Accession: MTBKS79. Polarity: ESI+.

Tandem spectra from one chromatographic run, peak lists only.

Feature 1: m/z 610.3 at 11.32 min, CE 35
peaks <- data.frame(mz = c(195.1, 365.2, 368.2, 397.2, 398.2, 436.1, 448.2, 449.3, 577.2, 578.4),
  intensity = c(16, 11, 9, 100, 35, 12, 98, 32, 20, 13))

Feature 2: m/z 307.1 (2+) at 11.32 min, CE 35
peaks <- data.frame(mz = c(130.1, 242.6, 269.6, 275.7, 298.5, 299.2, 355.1, 409.1, 484.1, 538.2),
  intensity = c(88, 33, 43, 53, 81, 13, 100, 10, 49, 12))

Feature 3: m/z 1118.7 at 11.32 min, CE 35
peaks <- data.frame(mz = c(668.3),
  intensity = c(100))

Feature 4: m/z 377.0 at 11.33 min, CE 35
peaks <- data.frame(mz = c(308.1, 309.0),
  intensity = c(39, 100))

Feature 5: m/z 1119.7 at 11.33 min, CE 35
peaks <- data.frame(mz = c(654.5),
  intensity = c(100))

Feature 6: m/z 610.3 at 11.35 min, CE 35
peaks <- data.frame(mz = c(195.1, 365.2, 368.2, 397.2, 398.2, 436.2, 448.2, 449.2, 577.3, 578.3),
  intensity = c(16, 11, 12, 100, 29, 15, 98, 24, 21, 10))

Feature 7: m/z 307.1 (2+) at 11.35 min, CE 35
peaks <- data.frame(mz = c(130.1, 242.8, 269.5, 275.8, 298.6, 355.0, 356.1, 409.1, 484.1, 538.2),
  intensity = c(92, 45, 35, 56, 95, 100, 8, 14, 62, 18))

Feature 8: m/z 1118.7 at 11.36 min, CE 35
peaks <- data.frame(mz = c(781.6, 956.1),
  intensity = c(100, 69))

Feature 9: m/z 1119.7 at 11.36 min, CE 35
peaks <- data.frame(mz = c(358.4, 669.4, 1055.6, 1076.0),
  intensity = c(50, 40, 100, 59))

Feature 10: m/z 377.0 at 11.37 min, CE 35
peaks <- data.frame(mz = c(308.0, 309.0),
  intensity = c(30, 100))

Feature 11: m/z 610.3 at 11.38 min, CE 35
peaks <- data.frame(mz = c(195.1, 365.2, 368.2, 397.3, 398.3, 436.1, 448.2, 449.2, 577.2, 578.3),
  intensity = c(14, 10, 9, 95, 36, 12, 100, 34, 21, 16))

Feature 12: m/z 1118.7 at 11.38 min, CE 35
peaks <- data.frame(mz = c(662.9, 1061.8, 1074.5),
  intensity = c(88, 89, 100))

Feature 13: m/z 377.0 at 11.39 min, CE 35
peaks <- data.frame(mz = c(308.0, 309.0),
  intensity = c(32, 100))

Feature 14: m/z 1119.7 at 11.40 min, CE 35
peaks <- data.frame(mz = c(549.2),
  intensity = c(100))

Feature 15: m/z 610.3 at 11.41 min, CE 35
peaks <- data.frame(mz = c(195.1, 365.2, 368.2, 397.3, 398.3, 436.2, 448.2, 449.2, 577.3, 578.3),
  intensity = c(15, 11, 11, 98, 33, 15, 100, 28, 24, 11))

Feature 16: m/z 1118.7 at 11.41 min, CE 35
peaks <- data.frame(mz = c(667.4, 962.7, 1090.3),
  intensity = c(57, 100, 37))

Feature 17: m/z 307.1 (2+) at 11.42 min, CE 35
peaks <- data.frame(mz = c(130.1, 242.7, 269.7, 275.7, 298.5, 299.2, 355.2, 409.1, 484.1, 538.2),
  intensity = c(100, 27, 39, 54, 69, 10, 99, 15, 71, 19))

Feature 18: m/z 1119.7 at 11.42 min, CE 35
peaks <- data.frame(mz = c(1086.9),
  intensity = c(100))

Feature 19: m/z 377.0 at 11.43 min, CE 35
peaks <- data.frame(mz = c(308.0, 309.0),
  intensity = c(31, 100))

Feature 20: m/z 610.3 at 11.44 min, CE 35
peaks <- data.frame(mz = c(195.1, 365.3, 368.2, 397.3, 398.3, 436.1, 448.2, 449.3, 577.2, 578.3),
  intensity = c(15, 11, 11, 100, 21, 13, 93, 22, 22, 9))

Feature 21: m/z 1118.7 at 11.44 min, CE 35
peaks <- data.frame(mz = c(615.5, 666.3, 986.6, 1100.7),
  intensity = c(100, 41, 60, 13))

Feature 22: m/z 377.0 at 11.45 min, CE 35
peaks <- data.frame(mz = c(308.0, 309.0),
  intensity = c(30, 100))

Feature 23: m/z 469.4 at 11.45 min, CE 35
peaks <- data.frame(mz = c(219.1, 372.2, 378.9, 391.8, 409.6, 411.8, 423.1, 425.1, 450.9, 453.4),
  intensity = c(9, 11, 15, 11, 14, 43, 14, 11, 100, 16))

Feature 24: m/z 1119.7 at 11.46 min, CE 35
peaks <- data.frame(mz = c(987.9),
  intensity = c(100))

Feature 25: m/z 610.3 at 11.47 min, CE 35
peaks <- data.frame(mz = c(195.1, 365.2, 368.1, 397.2, 398.2, 436.1, 448.2, 449.2, 577.3, 578.4),
  intensity = c(15, 12, 13, 95, 34, 17, 100, 30, 23, 9))

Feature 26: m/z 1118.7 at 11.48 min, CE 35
peaks <- data.frame(mz = c(865.8, 1074.9),
  intensity = c(60, 100))

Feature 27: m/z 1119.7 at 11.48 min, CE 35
peaks <- data.frame(mz = c(1092.0),
  intensity = c(100))

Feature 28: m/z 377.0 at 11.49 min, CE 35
peaks <- data.frame(mz = c(308.1, 309.0),
  intensity = c(38, 100))

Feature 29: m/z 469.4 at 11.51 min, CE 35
peaks <- data.frame(mz = c(219.2, 327.0, 354.0, 371.1, 404.6, 412.1, 416.0, 424.8, 451.2, 460.5),
  intensity = c(20, 22, 40, 24, 29, 21, 21, 30, 100, 27))

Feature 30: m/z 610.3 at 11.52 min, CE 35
peaks <- data.frame(mz = c(195.1, 365.2, 368.2, 397.2, 398.2, 436.1, 448.2, 449.2, 577.3, 578.3),
  intensity = c(12, 11, 11, 100, 29, 12, 100, 28, 21, 12))

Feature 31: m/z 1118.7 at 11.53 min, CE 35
peaks <- data.frame(mz = c(1091.9),
  intensity = c(100))

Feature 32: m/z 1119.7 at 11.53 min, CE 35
peaks <- data.frame(mz = c(449.0, 1007.4, 1090.6),
  intensity = c(32, 22, 100))

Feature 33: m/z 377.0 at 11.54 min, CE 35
peaks <- data.frame(mz = c(308.0, 308.9),
  intensity = c(34, 100))

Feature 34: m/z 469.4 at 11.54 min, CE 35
peaks <- data.frame(mz = c(291.2, 319.7, 335.9, 340.2, 405.2, 410.0, 423.4, 425.1, 434.3, 450.9),
  intensity = c(60, 58, 48, 84, 52, 62, 34, 52, 40, 100))

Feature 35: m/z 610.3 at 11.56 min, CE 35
peaks <- data.frame(mz = c(195.1, 365.3, 368.2, 397.3, 398.3, 436.2, 448.2, 449.2, 577.3, 578.3),
  intensity = c(15, 12, 12, 100, 25, 14, 99, 22, 25, 9))

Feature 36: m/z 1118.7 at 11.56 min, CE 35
peaks <- data.frame(mz = c(650.6, 1060.8, 1087.5, 1091.6),
  intensity = c(35, 29, 100, 31))

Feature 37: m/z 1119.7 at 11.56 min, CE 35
peaks <- data.frame(mz = c(939.7, 963.5, 1013.5),
  intensity = c(79, 100, 98))

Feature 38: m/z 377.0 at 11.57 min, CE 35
peaks <- data.frame(mz = c(308.0, 309.0),
  intensity = c(30, 100))

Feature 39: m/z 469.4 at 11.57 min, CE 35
peaks <- data.frame(mz = c(278.9, 295.2, 336.6, 337.4, 408.9, 410.2, 422.7, 425.0, 426.7, 450.9),
  intensity = c(9, 15, 8, 9, 13, 16, 10, 11, 8, 100))

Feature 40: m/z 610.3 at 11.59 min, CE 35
peaks <- data.frame(mz = c(195.1, 365.2, 368.3, 397.2, 398.2, 436.2, 448.2, 449.3, 577.3, 578.3),
  intensity = c(15, 12, 9, 100, 24, 17, 95, 25, 25, 9))

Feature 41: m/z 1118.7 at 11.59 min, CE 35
peaks <- data.frame(mz = c(746.6, 866.3, 928.3),
  intensity = c(33, 100, 47))

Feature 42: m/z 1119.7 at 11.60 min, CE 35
peaks <- data.frame(mz = c(947.6, 988.0),
  intensity = c(100, 25))

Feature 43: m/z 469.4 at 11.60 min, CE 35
peaks <- data.frame(mz = c(194.9, 210.1, 294.2, 370.2, 372.3, 377.7, 423.0, 441.0, 450.6, 451.3),
  intensity = c(37, 56, 40, 76, 69, 42, 100, 42, 38, 39))

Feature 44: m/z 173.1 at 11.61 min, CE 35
peaks <- data.frame(mz = c(131.4, 132.1, 145.2, 155.3, 156.2),
  intensity = c(8, 45, 8, 24, 100))

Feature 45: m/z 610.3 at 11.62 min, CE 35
peaks <- data.frame(mz = c(195.2, 365.2, 368.1, 397.2, 398.3, 436.1, 448.2, 449.2, 577.3, 578.4),
  intensity = c(16, 14, 11, 99, 28, 16, 100, 29, 22, 9))

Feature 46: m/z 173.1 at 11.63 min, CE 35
peaks <- data.frame(mz = c(131.9, 145.2, 150.0, 155.2, 156.1),
  intensity = c(43, 8, 4, 19, 100))

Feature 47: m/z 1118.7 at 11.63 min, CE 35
peaks <- data.frame(mz = c(1091.7),
  intensity = c(100))

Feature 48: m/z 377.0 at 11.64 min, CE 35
peaks <- data.frame(mz = c(308.0, 309.0),
  intensity = c(28, 100))

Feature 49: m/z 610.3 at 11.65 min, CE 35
peaks <- data.frame(mz = c(195.1, 365.3, 368.2, 397.2, 398.3, 436.1, 448.3, 449.3, 577.3, 578.3),
  intensity = c(14, 12, 11, 95, 35, 12, 100, 35, 22, 12))

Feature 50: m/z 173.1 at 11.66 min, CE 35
peaks <- data.frame(mz = c(131.9, 145.2, 155.3, 156.2),
  intensity = c(68, 9, 22, 100))

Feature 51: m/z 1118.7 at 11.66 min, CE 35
peaks <- data.frame(mz = c(500.6, 665.4, 1101.1),
  intensity = c(100, 58, 67))

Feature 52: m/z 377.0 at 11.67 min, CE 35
peaks <- data.frame(mz = c(308.0, 308.9),
  intensity = c(31, 100))

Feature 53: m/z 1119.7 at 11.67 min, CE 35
peaks <- data.frame(mz = c(795.8),
  intensity = c(100))

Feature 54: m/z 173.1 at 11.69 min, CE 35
peaks <- data.frame(mz = c(127.2, 132.0, 145.2, 155.1, 156.2),
  intensity = c(4, 52, 15, 18, 100))

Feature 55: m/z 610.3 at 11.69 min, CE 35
peaks <- data.frame(mz = c(195.1, 365.2, 368.2, 397.3, 398.3, 436.1, 448.2, 449.2, 577.3, 578.3),
  intensity = c(16, 12, 11, 100, 28, 13, 100, 30, 20, 12))

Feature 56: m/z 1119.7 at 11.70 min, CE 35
peaks <- data.frame(mz = c(877.5, 1090.1),
  intensity = c(26, 100))

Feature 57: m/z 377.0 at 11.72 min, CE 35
peaks <- data.frame(mz = c(308.0, 309.0),
  intensity = c(33, 100))

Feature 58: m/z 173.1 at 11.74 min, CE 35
peaks <- data.frame(mz = c(132.0, 145.2, 155.2, 156.1),
  intensity = c(55, 9, 23, 100))

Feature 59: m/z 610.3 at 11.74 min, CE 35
peaks <- data.frame(mz = c(195.1, 365.2, 368.2, 397.2, 398.2, 436.1, 448.2, 449.2, 577.3, 578.3),
  intensity = c(16, 11, 10, 100, 26, 14, 100, 25, 21, 10))

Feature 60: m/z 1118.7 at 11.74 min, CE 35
peaks <- data.frame(mz = c(1086.8, 1100.8),
  intensity = c(78, 100))

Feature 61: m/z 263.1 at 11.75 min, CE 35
peaks <- data.frame(mz = c(86.2, 132.1),
  intensity = c(7, 100))

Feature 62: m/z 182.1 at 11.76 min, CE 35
peaks <- data.frame(mz = c(136.1, 165.1),
  intensity = c(26, 100))

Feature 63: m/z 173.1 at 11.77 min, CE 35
peaks <- data.frame(mz = c(127.2, 131.1, 132.1, 145.2, 155.2, 156.2),
  intensity = c(6, 7, 46, 10, 19, 100))

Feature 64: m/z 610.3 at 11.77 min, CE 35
peaks <- data.frame(mz = c(195.1, 365.3, 368.2, 397.3, 398.3, 436.2, 448.2, 449.2, 577.3, 578.3),
  intensity = c(14, 11, 9, 100, 24, 14, 98, 23, 23, 8))

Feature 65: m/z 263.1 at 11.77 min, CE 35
peaks <- data.frame(mz = c(86.3, 132.1),
  intensity = c(9, 100))

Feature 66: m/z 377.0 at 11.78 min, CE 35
peaks <- data.frame(mz = c(308.0, 309.0),
  intensity = c(31, 100))

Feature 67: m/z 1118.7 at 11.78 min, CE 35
peaks <- data.frame(mz = c(665.4, 728.3, 1061.5),
  intensity = c(67, 42, 100))

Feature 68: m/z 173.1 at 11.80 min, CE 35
peaks <- data.frame(mz = c(131.3, 132.1, 145.2, 155.2, 156.1),
  intensity = c(8, 35, 12, 16, 100))

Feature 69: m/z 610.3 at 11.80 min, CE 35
peaks <- data.frame(mz = c(195.1, 365.3, 368.2, 397.2, 398.2, 436.1, 448.2, 449.2, 577.3, 578.4),
  intensity = c(16, 10, 11, 99, 37, 17, 100, 33, 23, 9))

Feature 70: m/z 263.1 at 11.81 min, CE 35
peaks <- data.frame(mz = c(86.2, 132.2),
  intensity = c(9, 100))

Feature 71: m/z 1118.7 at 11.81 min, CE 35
peaks <- data.frame(mz = c(501.5, 682.4, 721.4, 833.9, 1008.6, 1100.6),
  intensity = c(44, 36, 100, 74, 56, 87))

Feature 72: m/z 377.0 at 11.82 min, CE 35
peaks <- data.frame(mz = c(308.0, 309.1),
  intensity = c(31, 100))

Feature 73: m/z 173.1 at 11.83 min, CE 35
peaks <- data.frame(mz = c(117.2, 127.1, 130.3, 131.2, 132.1, 145.2, 155.1, 156.0),
  intensity = c(5, 5, 4, 6, 52, 14, 23, 100))

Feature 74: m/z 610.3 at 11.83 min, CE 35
peaks <- data.frame(mz = c(195.1, 365.2, 368.2, 397.2, 398.2, 436.1, 448.2, 449.2, 577.2, 578.3),
  intensity = c(15, 11, 11, 100, 24, 14, 98, 25, 23, 9))

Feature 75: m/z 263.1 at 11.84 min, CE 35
peaks <- data.frame(mz = c(86.1, 132.1),
  intensity = c(7, 100))

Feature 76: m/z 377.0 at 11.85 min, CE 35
peaks <- data.frame(mz = c(308.0, 309.0),
  intensity = c(32, 100))

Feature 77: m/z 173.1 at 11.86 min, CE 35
peaks <- data.frame(mz = c(131.1, 132.0, 145.2, 155.1, 156.1),
  intensity = c(7, 50, 10, 20, 100))

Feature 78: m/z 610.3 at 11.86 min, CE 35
peaks <- data.frame(mz = c(195.2, 365.3, 368.2, 397.3, 398.3, 436.1, 448.2, 449.2, 577.3, 578.3),
  intensity = c(16, 13, 15, 98, 33, 16, 100, 26, 23, 9))

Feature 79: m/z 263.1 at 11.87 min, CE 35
peaks <- data.frame(mz = c(86.2, 132.1),
  intensity = c(8, 100))

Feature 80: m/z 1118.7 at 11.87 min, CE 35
peaks <- data.frame(mz = c(536.2, 988.4, 1062.4, 1101.0),
  intensity = c(20, 24, 40, 100))

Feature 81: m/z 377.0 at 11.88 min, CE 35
peaks <- data.frame(mz = c(308.0, 309.0),
  intensity = c(39, 100))

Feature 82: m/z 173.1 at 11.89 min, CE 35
peaks <- data.frame(mz = c(127.2, 130.2, 131.1, 132.1, 145.1, 149.8, 155.1, 156.1),
  intensity = c(5, 4, 5, 43, 8, 5, 18, 100))

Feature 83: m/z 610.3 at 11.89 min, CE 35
peaks <- data.frame(mz = c(195.1, 365.3, 368.2, 397.2, 398.3, 436.2, 448.2, 449.3, 577.3, 578.3),
  intensity = c(13, 12, 8, 89, 43, 14, 100, 38, 21, 12))

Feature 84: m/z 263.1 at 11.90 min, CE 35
peaks <- data.frame(mz = c(86.3, 132.1),
  intensity = c(8, 100))

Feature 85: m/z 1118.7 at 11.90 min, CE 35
peaks <- data.frame(mz = c(654.5, 1087.1),
  intensity = c(15, 100))

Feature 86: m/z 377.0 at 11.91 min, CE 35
peaks <- data.frame(mz = c(308.0, 309.0),
  intensity = c(31, 100))

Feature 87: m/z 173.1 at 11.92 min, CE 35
peaks <- data.frame(mz = c(130.3, 132.0, 145.1, 155.1, 156.1),
  intensity = c(5, 34, 12, 16, 100))

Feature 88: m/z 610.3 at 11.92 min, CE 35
peaks <- data.frame(mz = c(195.1, 365.3, 368.2, 397.2, 398.2, 436.2, 448.2, 449.3, 577.3, 578.3),
  intensity = c(15, 12, 11, 100, 28, 13, 99, 27, 25, 10))

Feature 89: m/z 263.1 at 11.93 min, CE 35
peaks <- data.frame(mz = c(86.1, 132.2, 244.9),
  intensity = c(8, 100, 6))

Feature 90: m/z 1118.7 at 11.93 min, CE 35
peaks <- data.frame(mz = c(667.2, 957.0, 1086.8),
  intensity = c(39, 26, 100))

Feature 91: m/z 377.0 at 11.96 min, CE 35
peaks <- data.frame(mz = c(308.0, 309.0),
  intensity = c(30, 100))

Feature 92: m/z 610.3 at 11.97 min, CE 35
peaks <- data.frame(mz = c(195.2, 365.2, 368.2, 397.3, 398.3, 436.2, 448.2, 449.2, 577.3, 578.3),
  intensity = c(17, 12, 14, 99, 36, 14, 100, 35, 24, 14))

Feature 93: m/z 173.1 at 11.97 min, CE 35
peaks <- data.frame(mz = c(131.3, 132.2, 145.1, 155.1, 156.1),
  intensity = c(6, 32, 9, 19, 100))

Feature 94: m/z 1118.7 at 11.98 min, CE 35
peaks <- data.frame(mz = c(503.6, 668.8, 1008.6),
  intensity = c(70, 100, 61))

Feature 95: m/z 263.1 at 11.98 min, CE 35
peaks <- data.frame(mz = c(86.2, 132.1),
  intensity = c(9, 100))

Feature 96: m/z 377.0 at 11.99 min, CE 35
peaks <- data.frame(mz = c(307.9, 308.9),
  intensity = c(32, 100))

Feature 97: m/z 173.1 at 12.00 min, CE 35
peaks <- data.frame(mz = c(131.3, 132.2, 145.2, 155.2, 156.1),
  intensity = c(5, 20, 10, 23, 100))

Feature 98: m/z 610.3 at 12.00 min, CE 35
peaks <- data.frame(mz = c(195.1, 365.2, 368.2, 397.3, 398.4, 436.2, 448.2, 449.2, 577.2, 578.3),
  intensity = c(13, 12, 11, 100, 28, 13, 98, 25, 24, 11))

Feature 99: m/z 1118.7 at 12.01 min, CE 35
peaks <- data.frame(mz = c(609.4, 667.6, 912.0, 1100.9),
  intensity = c(27, 100, 100, 65))

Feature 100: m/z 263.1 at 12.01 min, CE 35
peaks <- data.frame(mz = c(86.2, 132.1),
  intensity = c(8, 100))

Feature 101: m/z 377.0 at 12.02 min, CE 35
peaks <- data.frame(mz = c(307.9, 309.0),
  intensity = c(33, 100))

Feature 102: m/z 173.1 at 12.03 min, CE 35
peaks <- data.frame(mz = c(127.1, 131.1, 132.1, 145.2, 155.4, 156.2),
  intensity = c(5, 5, 19, 10, 32, 100))

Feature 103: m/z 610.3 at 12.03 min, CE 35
peaks <- data.frame(mz = c(195.2, 365.2, 368.2, 397.3, 398.3, 436.1, 448.2, 449.3, 577.2, 578.3),
  intensity = c(15, 11, 11, 99, 22, 14, 100, 23, 25, 9))

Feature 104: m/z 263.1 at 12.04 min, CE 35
peaks <- data.frame(mz = c(86.2, 132.2),
  intensity = c(8, 100))

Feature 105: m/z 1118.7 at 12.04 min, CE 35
peaks <- data.frame(mz = c(962.8, 1100.3),
  intensity = c(76, 100))

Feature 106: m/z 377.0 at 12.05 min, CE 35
peaks <- data.frame(mz = c(308.0, 309.0),
  intensity = c(30, 100))

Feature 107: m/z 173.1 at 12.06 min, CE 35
peaks <- data.frame(mz = c(59.2, 117.2, 131.2, 132.0, 145.2, 155.2, 156.1),
  intensity = c(4, 6, 4, 26, 10, 22, 100))

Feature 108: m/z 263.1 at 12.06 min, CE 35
peaks <- data.frame(mz = c(86.2, 132.1),
  intensity = c(8, 100))

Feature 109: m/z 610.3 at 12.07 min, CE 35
peaks <- data.frame(mz = c(195.1, 365.3, 368.2, 397.2, 398.2, 436.1, 448.2, 449.2, 577.3, 578.4),
  intensity = c(12, 13, 11, 97, 28, 13, 100, 27, 20, 8))

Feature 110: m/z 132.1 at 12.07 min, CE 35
peaks <- data.frame(mz = c(86.1),
  intensity = c(100))

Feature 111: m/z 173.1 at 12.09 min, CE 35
peaks <- data.frame(mz = c(132.2, 145.2, 155.2, 156.2),
  intensity = c(25, 6, 18, 100))

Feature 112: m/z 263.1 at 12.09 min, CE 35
peaks <- data.frame(mz = c(86.2, 132.2),
  intensity = c(9, 100))

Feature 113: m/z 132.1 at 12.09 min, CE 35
peaks <- data.frame(mz = c(86.2),
  intensity = c(100))

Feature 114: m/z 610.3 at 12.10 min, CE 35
peaks <- data.frame(mz = c(195.2, 365.3, 368.2, 397.3, 398.3, 436.2, 448.2, 449.2, 577.3, 578.3),
  intensity = c(14, 12, 12, 100, 24, 13, 99, 22, 24, 9))

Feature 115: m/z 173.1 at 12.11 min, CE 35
peaks <- data.frame(mz = c(59.2, 117.1, 131.4, 132.0, 145.1, 155.1, 156.2),
  intensity = c(5, 6, 8, 25, 13, 15, 100))

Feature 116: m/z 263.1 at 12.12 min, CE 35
peaks <- data.frame(mz = c(86.1, 132.1),
  intensity = c(9, 100))

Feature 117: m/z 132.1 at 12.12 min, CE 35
peaks <- data.frame(mz = c(86.2),
  intensity = c(100))

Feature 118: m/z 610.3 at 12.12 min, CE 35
peaks <- data.frame(mz = c(195.2, 365.2, 368.1, 397.3, 398.3, 436.1, 448.2, 449.2, 577.3, 578.4),
  intensity = c(15, 13, 11, 100, 21, 17, 100, 24, 21, 8))
